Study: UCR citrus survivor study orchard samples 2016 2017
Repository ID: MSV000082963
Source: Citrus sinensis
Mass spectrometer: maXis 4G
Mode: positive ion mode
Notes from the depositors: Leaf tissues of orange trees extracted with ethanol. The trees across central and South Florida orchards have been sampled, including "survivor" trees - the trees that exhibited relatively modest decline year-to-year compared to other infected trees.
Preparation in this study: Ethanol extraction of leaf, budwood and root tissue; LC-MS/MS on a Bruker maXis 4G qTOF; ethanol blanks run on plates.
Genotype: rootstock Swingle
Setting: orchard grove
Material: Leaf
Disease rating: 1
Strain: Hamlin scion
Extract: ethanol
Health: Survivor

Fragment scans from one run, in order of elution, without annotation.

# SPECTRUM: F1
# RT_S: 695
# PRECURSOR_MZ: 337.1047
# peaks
337.1047:100% 300.2400:11% 312.8954:9%
335.1408:9% 261.1108:8% 154.9844:7%
296.3405:6% 235.8789:6% 335.3004:4%
//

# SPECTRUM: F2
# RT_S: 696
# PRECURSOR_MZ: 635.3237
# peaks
635.3266:100% 561.2809:21% 461.2369:18%
460.2225:14% 563.3063:11% 434.2077:7%
562.2906:7% 147.0414:5% 506.2692:4%
569.6348:4% 459.2126:4% 462.2395:4%
279.2022:3% 564.3178:3% 535.3074:3%
561.3699:3% 447.2310:3% 462.2810:3%
//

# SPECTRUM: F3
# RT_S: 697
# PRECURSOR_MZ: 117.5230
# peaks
106.0136:100% 104.9401:79% 74.9377:64%
//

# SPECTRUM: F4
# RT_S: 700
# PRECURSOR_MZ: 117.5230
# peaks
104.9390:100% 110.9561:85% 94.9446:48%
//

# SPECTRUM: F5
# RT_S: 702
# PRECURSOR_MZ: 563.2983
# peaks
563.3018:100% 435.2538:15% 447.2251:12%
507.2793:11% 420.2296:9% 535.2620:9%
561.3488:9% 428.7588:9% 448.2183:7%
246.1152:6% 404.1923:6% 380.1368:6%
434.2416:5% 392.7612:5% 209.0109:5%
299.1464:5% 165.9037:5% 283.0927:4%
//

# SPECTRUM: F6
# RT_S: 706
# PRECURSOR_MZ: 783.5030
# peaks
783.4962:100% 184.0761:18% 133.1007:9%
582.4567:8% 145.1010:7% 88.0776:7%
360.2405:6% 452.3535:6% 456.9409:6%
615.4932:6% 671.9993:6% 520.2919:5%
321.2331:5% 185.0643:5% 237.1235:5%
335.2570:5% 470.8382:5% 733.6226:5%
//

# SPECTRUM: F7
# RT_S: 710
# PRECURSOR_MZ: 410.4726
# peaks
410.4730:100% 305.9688:11% 111.1200:9%
321.8030:9% 281.2318:9% 202.9906:8%
393.3453:8% 74.8827:8% 292.9625:8%
157.0977:8% 197.1952:8% 207.2073:8%
259.2411:8% 128.9607:7% 264.7785:7%
259.8993:6% 153.1623:6% 196.9065:6%
//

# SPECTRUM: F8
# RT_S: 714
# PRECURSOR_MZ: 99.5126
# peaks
97.0107:100% 88.0042:53% 89.0019:46%
92.9154:32% 76.9338:17% 92.9487:17%
//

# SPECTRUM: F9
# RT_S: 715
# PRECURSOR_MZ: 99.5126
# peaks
97.0106:100% 98.0064:60% 88.0062:42%
//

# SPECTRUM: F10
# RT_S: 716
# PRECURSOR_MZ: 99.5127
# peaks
97.0087:100% 88.0058:85% 98.0069:33%
88.1257:29% 84.9986:24% 88.9993:20%
//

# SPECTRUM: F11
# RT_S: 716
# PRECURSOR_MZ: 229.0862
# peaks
229.0892:100% 119.9749:13% 214.0569:12%
211.0777:11% 184.8885:9% 201.0981:7%
129.9594:7% 187.0459:5% 204.9846:5%
141.0679:5% 181.9739:5% 109.0515:4%
163.9642:4% 175.0347:4% 125.0772:4%
147.0435:4% 213.0356:3%
//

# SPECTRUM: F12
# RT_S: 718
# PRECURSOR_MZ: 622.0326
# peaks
622.0369:100% 190.9025:23% 477.9890:22%
270.0734:21% 559.6384:16% 301.0071:15%
322.7986:15% 284.8134:14% 90.9779:14%
181.0865:13% 540.2342:12% 338.7692:11%
371.8198:11% 455.9918:11% 290.7748:11%
412.9973:11% 495.4775:11% 210.9256:11%
//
